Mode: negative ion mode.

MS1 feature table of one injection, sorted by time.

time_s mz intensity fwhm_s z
1150 242.814 4.1e0 5 -
1151 166.894 6.1e0 8 -
1151 391.684 3.0e0 10 -
1152 178.848 1.1e1 15 -
1152 475.663 4.8e0 7 -
1153 388.832 8.2e0 9 -
1153 216.819 8.0e0 9 -
1154 142.899 1.6e1 7 -
1155 215.822 8.9e0 16 -
1155 533.726 6.1e0 7 -
1156 183.907 4.1e0 7 -
1157 144.895 2.0e1 9 -
1157 145.899 1.6e1 11 -
1157 366.710 4.1e0 9 -
1158 394.710 6.7e0 8 -
1158 404.731 6.1e0 9 -
1158 314.763 6.1e0 6 -
1158 603.598 4.5e0 7 -
1158 226.828 3.0e0 8 -
1160 310.791 1.2e1 7 -
1162 270.857 9.1e0 12 -
1163 103.920 7.1e0 7 -
1165 127.869 3.0e0 8 -
